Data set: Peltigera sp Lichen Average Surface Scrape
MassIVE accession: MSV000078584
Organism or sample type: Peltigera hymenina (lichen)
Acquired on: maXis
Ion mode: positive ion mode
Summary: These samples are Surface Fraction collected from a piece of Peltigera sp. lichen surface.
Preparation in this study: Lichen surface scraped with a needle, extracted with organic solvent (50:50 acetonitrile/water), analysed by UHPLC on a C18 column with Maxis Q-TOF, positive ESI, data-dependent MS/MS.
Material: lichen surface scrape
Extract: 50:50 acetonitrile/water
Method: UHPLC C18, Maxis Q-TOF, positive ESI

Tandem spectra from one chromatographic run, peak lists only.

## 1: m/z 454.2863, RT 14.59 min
98.988 7
120.081 6
137.132 7
139.853 7
177.049 8
191.177 6
198.051 6
215.942 6
216.063 13
221.227 6
239.161 6
274.808 7
282.277 11
283.276 6
295.026 6
301.796 6
313.273 100
314.274 22
315.287 6
321.912 6
323.163 7
357.247 9
357.849 6
374.349 6
381.352 6
391.193 7
393.242 14
407.331 7
407.806 8
412.247 6
415.299 18
435.401 8
436.271 29
437.283 11
439.346 6
454.292 37

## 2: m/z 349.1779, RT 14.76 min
173.049 73
176.142 73
197.838 65
235.133 100
284.819 60
284.883 65
301.886 68
309.181 58
346.339 88
347.165 63

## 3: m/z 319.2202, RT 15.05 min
153.927 5
158.963 5
162.108 6
174.900 5
177.914 5
190.896 5
192.928 6
196.095 6
249.071 5
278.280 5
280.856 6
283.876 6
301.215 11
302.216 7
319.225 100

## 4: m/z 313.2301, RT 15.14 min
71.888 1
104.053 1
135.964 2
151.040 1
163.904 1
182.907 1
183.117 1
189.017 2
189.186 2
198.138 1
199.077 2
219.165 1
239.080 1
240.903 1
248.016 1
252.114 1
256.852 1
261.749 1
262.783 1
263.927 2
271.156 2
274.342 1
275.194 2
276.936 1
281.039 1
283.892 2
290.089 2
296.128 1
311.168 1
311.284 1
313.233 100

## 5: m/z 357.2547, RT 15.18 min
140.924 6
143.066 5
227.118 5
242.741 5
248.933 8
315.153 5
316.145 6
316.173 5
323.095 8
338.724 5
340.217 6
340.345 5
343.168 8
355.146 5
357.260 100

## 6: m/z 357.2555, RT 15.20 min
104.918 5
215.022 4
244.740 4
249.876 4
315.158 11
315.269 5
319.144 4
319.852 4
340.357 4
355.143 6
355.207 4
357.260 100

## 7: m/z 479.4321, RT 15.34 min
103.054 7
125.108 16
145.098 8
151.042 12
154.058 9
171.023 8
205.070 11
225.139 7
321.323 27
322.326 8
324.341 8
381.222 8
408.822 7
421.359 17
422.376 15
423.351 9
424.377 8
428.186 8
440.317 7
441.262 8
443.103 11
447.349 8
457.152 10
459.316 9
461.428 43
461.785 8
462.426 24
476.395 7
477.414 13
479.436 100

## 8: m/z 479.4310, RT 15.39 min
96.935 7
96.959 7
125.108 8
137.125 9
171.024 9
194.080 7
200.146 8
209.143 7
221.191 6
227.181 7
229.093 8
248.308 7
256.906 8
309.024 6
321.319 24
322.325 14
335.279 7
337.126 7
338.146 7
351.249 7
406.352 8
421.218 7
421.350 21
422.361 11
422.395 8
423.379 8
437.329 7
457.030 6
459.407 6
460.363 11
461.342 7
461.426 41
462.427 27
464.431 6
477.413 8
479.437 100

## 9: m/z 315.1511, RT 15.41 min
49.954 6
139.900 5
146.958 9
151.037 6
153.062 5
161.890 7
171.002 6
172.014 6
185.886 6
187.139 10
194.071 8
198.219 6
201.113 5
202.147 5
223.098 5
239.086 4
252.121 5
253.932 6
255.135 6
264.891 5
266.917 5
294.903 5
295.222 4
305.107 5
306.750 5
313.095 5
313.231 14
313.272 9
315.155 100

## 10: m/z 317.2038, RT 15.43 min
65.917 6
135.098 6
152.071 5
171.010 9
175.019 5
208.034 4
215.185 5
225.011 4
231.997 5
236.901 4
242.004 5
250.056 6
262.768 4
266.732 5
266.921 6
274.000 5
277.162 4
278.980 4
280.163 5
283.136 5
293.896 5
296.077 4
297.153 4
301.783 5
312.867 4
314.687 5
315.156 37
315.248 6
315.337 4
317.208 100

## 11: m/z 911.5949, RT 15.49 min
129.992 7
184.115 7
187.109 6
189.167 7
200.949 6
218.111 8
226.944 6
234.139 7
288.918 6
337.125 6
374.183 6
415.015 6
415.303 6
419.895 6
455.307 6
467.295 100
468.292 29
468.300 10
469.315 7
484.356 6
497.355 6
537.118 9
571.091 6
771.218 5
838.783 7

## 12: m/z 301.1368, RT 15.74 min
90.881 7
151.044 9
168.981 7
173.091 5
193.188 6
203.179 5
209.080 6
215.167 5
221.017 6
223.170 8
224.149 6
240.156 6
252.871 6
258.243 7
265.725 10
275.247 5
283.171 5
298.304 7
298.338 5
299.174 9
301.138 100
